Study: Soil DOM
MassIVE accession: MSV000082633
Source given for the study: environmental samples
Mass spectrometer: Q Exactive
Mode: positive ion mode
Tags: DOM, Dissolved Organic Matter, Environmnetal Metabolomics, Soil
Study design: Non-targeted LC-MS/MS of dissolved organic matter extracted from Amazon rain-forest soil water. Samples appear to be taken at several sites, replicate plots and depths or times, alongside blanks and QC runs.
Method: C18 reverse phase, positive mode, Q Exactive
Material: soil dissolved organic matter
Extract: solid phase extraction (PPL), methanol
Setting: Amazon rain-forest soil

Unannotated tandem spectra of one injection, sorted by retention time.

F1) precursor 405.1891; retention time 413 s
107.0851 : 18
121.1008 : 18
133.1007 : 16
135.0798 : 21
157.1004 : 15
161.0957 : 18
173.0954 : 17
281.1524 : 16
285.1477 : 18
295.1310 : 16
299.1623 : 17
309.1469 : 15
313.1421 : 15
327.1200 : 15
327.1571 : 23
341.1737 : 19
359.1840 : 21
369.1669 : 22
373.1658 : 19
387.1756 : 44
387.2159 : 22
405.1886 : 100

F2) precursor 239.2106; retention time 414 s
75.0552 : 11
83.0851 : 1
157.1329 : 17
239.2106 : 100

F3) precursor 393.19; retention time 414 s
105.0694 : 31
119.0847 : 32
123.0799 : 34
133.1007 : 35
135.0796 : 33
159.1161 : 33
161.0953 : 35
199.1108 : 36
201.0900 : 32
203.1057 : 30
241.1218 : 38
255.1365 : 37
269.1522 : 45
297.1462 : 46
301.1424 : 32
315.1575 : 46
329.1732 : 37
343.1529 : 48
357.1657 : 38
375.1407 : 31
375.1786 : 73
393.1894 : 100

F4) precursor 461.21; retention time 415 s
93.0695 : 63
95.0489 : 68
95.0852 : 72
107.0850 : 95
109.0642 : 71
119.0848 : 72
123.0798 : 89
133.1004 : 63
135.0800 : 100
139.0746 : 60
145.1009 : 69
149.0955 : 60
157.1010 : 62
159.1164 : 60
161.0956 : 87
163.0746 : 60
173.0959 : 90
175.1111 : 61
187.1112 : 73
199.1112 : 63
397.2002 : 60
443.2033 : 74

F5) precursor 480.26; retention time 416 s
95.0851 : 36
104.1065 : 36
107.0852 : 40
119.0849 : 35
123.0801 : 46
133.1005 : 38
149.0952 : 38
175.1111 : 40
177.0899 : 38
187.1107 : 36
339.1578 : 45
381.2071 : 43
385.1630 : 43
399.1700 : 43
399.2216 : 61
409.1995 : 36
417.1847 : 67
427.1702 : 42
427.2179 : 55
445.1703 : 80
445.2229 : 100
463.1880 : 83

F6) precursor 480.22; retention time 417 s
104.1065 : 67
107.0851 : 40
123.0801 : 42
135.0797 : 45
151.0746 : 34
159.1161 : 36
173.0955 : 37
367.1516 : 42
371.1837 : 36
381.2061 : 47
385.1625 : 37
385.2002 : 34
399.1736 : 63
399.2232 : 50
409.1982 : 37
417.1840 : 51
427.2159 : 83
445.1705 : 82
445.2329 : 100
448.2876 : 76
463.1877 : 58
463.2387 : 37

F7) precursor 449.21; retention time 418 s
81.0698 : 66
95.0851 : 98
107.0848 : 87
109.0645 : 100
119.0849 : 84
121.1003 : 84
123.0799 : 81
125.0593 : 65
135.0797 : 85
147.0799 : 70
149.0954 : 89
151.0748 : 65
157.1008 : 64
161.0949 : 87
163.0748 : 77
173.0957 : 68
175.1110 : 80
203.1057 : 73
215.1058 : 73
227.1060 : 66
307.1672 : 63
413.1920 : 71

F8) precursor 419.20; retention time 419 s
95.0850 : 31
107.0852 : 28
109.0641 : 34
119.0852 : 29
121.1007 : 31
123.0803 : 33
135.0800 : 29
145.1003 : 29
147.0799 : 29
151.0749 : 27
161.0952 : 32
173.0949 : 29
187.1115 : 31
203.1061 : 27
295.1669 : 27
323.1628 : 28
341.1736 : 37
383.1817 : 35
383.2219 : 27
387.1794 : 28
401.1949 : 72
419.2063 : 100

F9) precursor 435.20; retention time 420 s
83.0489 : 26
95.0850 : 34
107.0849 : 33
109.0643 : 29
109.1007 : 30
121.1005 : 29
123.0799 : 36
135.0799 : 33
149.0952 : 35
151.0748 : 29
157.1001 : 29
159.1165 : 26
161.0953 : 36
163.0748 : 27
165.0902 : 29
173.0951 : 27
203.1055 : 27
204.1003 : 59
357.1678 : 32
371.1839 : 33
417.1834 : 53
435.2009 : 100

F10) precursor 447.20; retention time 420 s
95.0849 : 32
107.0850 : 21
109.0643 : 26
119.0851 : 26
121.1009 : 29
123.0799 : 28
133.1007 : 23
157.1006 : 22
161.0954 : 21
163.0748 : 23
175.1111 : 23
191.1053 : 21
203.1053 : 20
215.1057 : 23
295.1667 : 21
337.1786 : 21
369.1684 : 25
383.1803 : 32
411.2190 : 33
429.1822 : 33
429.2280 : 37
447.2010 : 100

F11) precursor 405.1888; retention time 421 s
95.0852 : 16
107.0854 : 21
119.0852 : 22
123.0800 : 18
133.1007 : 16
135.0797 : 17
145.1006 : 18
157.1007 : 18
173.0955 : 18
187.1115 : 16
267.1365 : 22
281.1519 : 22
299.1624 : 21
327.1576 : 25
341.1736 : 21
345.1674 : 22
359.1795 : 17
369.1678 : 16
373.1640 : 21
387.1768 : 31
387.2245 : 21
405.1885 : 100

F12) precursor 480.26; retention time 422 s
107.0853 : 44
109.0645 : 39
121.1006 : 35
123.0797 : 37
135.0796 : 36
137.0958 : 36
151.0748 : 36
161.0952 : 37
163.0749 : 39
191.1057 : 35
215.1049 : 41
367.1508 : 35
381.2064 : 45
385.1613 : 44
399.1682 : 41
399.2206 : 73
417.1819 : 43
417.2277 : 39
427.2134 : 100
445.1697 : 81
445.2333 : 99
463.1869 : 53

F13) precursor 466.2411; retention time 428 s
95.0851 : 42
107.0851 : 41
123.0799 : 39
133.1008 : 37
135.0801 : 44
157.1004 : 35
187.1108 : 34
325.1410 : 34
325.1715 : 35
343.1524 : 34
367.1879 : 52
371.1851 : 36
385.2003 : 79
399.1783 : 35
403.1646 : 50
403.2175 : 53
413.1923 : 75
417.1965 : 41
431.1633 : 66
431.2099 : 100
449.1645 : 35
449.2252 : 57

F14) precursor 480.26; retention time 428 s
95.0853 : 39
107.0849 : 54
109.0643 : 42
119.0850 : 36
133.1004 : 36
135.0795 : 44
137.0955 : 38
145.1008 : 35
159.1163 : 36
161.0957 : 55
165.0902 : 41
187.1111 : 35
189.0906 : 34
203.1059 : 35
385.1632 : 40
399.1720 : 41
399.2200 : 63
417.1857 : 46
427.2110 : 53
445.1778 : 67
445.2304 : 100
463.2311 : 56

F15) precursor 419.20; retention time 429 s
95.0850 : 51
107.0851 : 67
109.0640 : 53
119.0851 : 63
121.1006 : 100
123.0804 : 57
133.1004 : 46
135.0798 : 67
159.1164 : 47
161.0953 : 51
173.0952 : 61
175.1110 : 44
177.0900 : 45
187.1106 : 56
189.0901 : 47
225.1265 : 45
281.1518 : 53
341.1734 : 61
355.1882 : 49
373.1982 : 47
383.1822 : 48
401.1929 : 100

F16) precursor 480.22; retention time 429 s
107.0851 : 53
119.0851 : 42
121.1006 : 47
123.0799 : 45
133.1006 : 49
149.0956 : 46
175.1110 : 39
177.0900 : 40
187.1110 : 39
201.1273 : 40
203.1062 : 43
339.1937 : 39
381.2077 : 50
399.1678 : 40
399.2215 : 50
427.1700 : 42
427.2157 : 58
431.1685 : 40
445.1710 : 88
445.2328 : 100
463.1865 : 40
463.2453 : 61

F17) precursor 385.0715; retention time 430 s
288.1240 : 4
289.1319 : 73
291.1375 : 2
303.1474 : 11
385.0720 : 100

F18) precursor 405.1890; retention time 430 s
95.0851 : 18
107.0849 : 22
121.1007 : 20
123.0803 : 19
135.0795 : 19
145.1003 : 19
161.0954 : 16
199.1106 : 16
236.1873 : 17
285.1469 : 21
299.1624 : 17
309.1472 : 17
313.1415 : 16
327.1569 : 21
341.1737 : 17
345.1687 : 18
359.1851 : 19
369.1670 : 18
369.2050 : 16
387.1766 : 45
387.2245 : 25
405.1877 : 100

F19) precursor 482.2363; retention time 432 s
93.0695 : 41
107.0853 : 42
123.0797 : 44
133.1006 : 39
149.0954 : 37
151.0747 : 38
161.0954 : 42
165.0904 : 42
189.0903 : 40
201.0898 : 37
327.1567 : 37
359.1832 : 38
383.1828 : 38
387.1796 : 50
401.1932 : 63
415.1761 : 43
419.2095 : 49
429.1777 : 57
429.2275 : 65
433.1864 : 44
447.1980 : 100
465.1729 : 42

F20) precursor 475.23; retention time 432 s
95.0852 : 64
107.0852 : 70
119.0852 : 82
121.1006 : 97
123.0800 : 81
125.0592 : 72
133.1003 : 88
135.0800 : 71
145.1005 : 64
147.0799 : 100
149.0952 : 75
159.1162 : 87
161.0954 : 100
163.1111 : 76
171.1159 : 78
173.0956 : 92
173.1316 : 68
175.0744 : 99
175.1109 : 74
187.1109 : 78
219.0999 : 67
457.2231 : 81

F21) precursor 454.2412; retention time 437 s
119.0850 : 34
121.1009 : 38
123.0799 : 40
175.1109 : 37
177.0913 : 33
189.0899 : 33
313.1410 : 33
331.1519 : 34
341.1736 : 45
345.1690 : 34
355.1888 : 33
359.1461 : 38
359.1840 : 38
373.1606 : 33
373.2010 : 48
391.1658 : 36
391.2181 : 36
401.1950 : 58
405.1470 : 39
419.1544 : 57
419.2103 : 100
437.1677 : 41

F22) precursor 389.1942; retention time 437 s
107.0852 : 14
109.0645 : 15
135.0802 : 19
199.1111 : 15
213.1271 : 15
227.1062 : 14
233.1147 : 18
241.1217 : 17
251.1422 : 18
255.1373 : 14
269.1523 : 18
283.1684 : 14
293.1523 : 18
297.1477 : 14
311.1623 : 34
325.1782 : 22
329.1731 : 16
343.1895 : 32
357.1694 : 17
371.1833 : 41
371.2221 : 20
389.1935 : 100

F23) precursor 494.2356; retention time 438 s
95.0850 : 42
109.0644 : 39
119.0851 : 33
121.1009 : 38
123.0800 : 53
133.1005 : 33
137.0957 : 40
149.0957 : 42
159.1161 : 38
173.0954 : 36
189.0901 : 38
191.1059 : 36
201.0897 : 33
203.1054 : 40
395.1831 : 33
399.1804 : 41
413.1890 : 54
431.2029 : 42
441.1745 : 41
441.2348 : 49
459.1875 : 100
459.2544 : 51

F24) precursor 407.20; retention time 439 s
107.0849 : 51
109.0644 : 44
119.0851 : 61
121.1007 : 49
123.0802 : 53
135.0797 : 48
149.0954 : 43
161.0952 : 48
171.1157 : 47
173.0958 : 54
175.0745 : 49
187.1104 : 47
203.1063 : 43
241.1223 : 47
311.1619 : 62
329.1729 : 53
343.1898 : 45
361.2002 : 44
371.1832 : 86
372.1867 : 47
389.1544 : 45
389.1954 : 100

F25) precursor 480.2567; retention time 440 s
95.0851 : 35
107.0849 : 41
109.0644 : 35
119.0849 : 44
121.1006 : 37
133.1000 : 45
137.0955 : 33
145.1008 : 35
159.1162 : 32
161.0952 : 36
173.0953 : 35
177.0903 : 35
339.1935 : 34
381.2048 : 40
385.1578 : 42
385.2007 : 35
399.2197 : 55
427.2094 : 66
445.1679 : 55
445.2290 : 100
463.1855 : 37
463.2332 : 49

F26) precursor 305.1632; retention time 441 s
275.1164 : 11
287.1262 : 1
289.1316 : 1
290.1397 : 11
305.1631 : 100

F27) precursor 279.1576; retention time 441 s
131.0851 : 3
145.1004 : 4
159.1161 : 7
173.0956 : 3
173.1316 : 5
183.1161 : 3
187.1107 : 3
201.0912 : 2
201.1264 : 48
203.1421 : 7
205.1214 : 8
219.1043 : 3
219.1371 : 23
229.1213 : 100
247.0960 : 2
247.1317 : 58
261.1470 : 3
279.1575 : 6

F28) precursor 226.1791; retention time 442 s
79.0541 : 6
81.0697 : 22
83.0853 : 19
84.9595 : 8
93.0695 : 11
95.0852 : 19
97.0644 : 6
97.1008 : 14
100.0753 : 5
107.0851 : 17
121.1006 : 16
124.1116 : 8
138.1272 : 6
143.9962 : 5
162.0066 : 16
163.1475 : 35
173.1318 : 10
180.1739 : 71
181.1578 : 10
198.1845 : 8
208.1688 : 11
226.1793 : 100

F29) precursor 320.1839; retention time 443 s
85.0645 : 10
86.0962 : 7
91.0538 : 77
114.1272 : 7
117.0695 : 5
137.0954 : 15
143.0484 : 8
156.1376 : 7
158.0956 : 11
159.0798 : 7
183.0797 : 9
197.1316 : 6
214.1581 : 26
215.1423 : 100
232.1686 : 59
233.1525 : 15
242.1526 : 8
243.1369 : 27
256.0779 : 5
261.1469 : 7
274.1782 : 7
320.1841 : 100

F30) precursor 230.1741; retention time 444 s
79.0540 : 3
81.0697 : 3
93.0695 : 5
95.0851 : 3
97.0644 : 6
107.0850 : 7
109.1009 : 2
111.1163 : 2
121.1007 : 3
135.1161 : 30
145.1005 : 3
152.1428 : 16
153.1267 : 20
163.1110 : 6
170.1532 : 6
180.1375 : 7
181.1217 : 2
198.1479 : 100
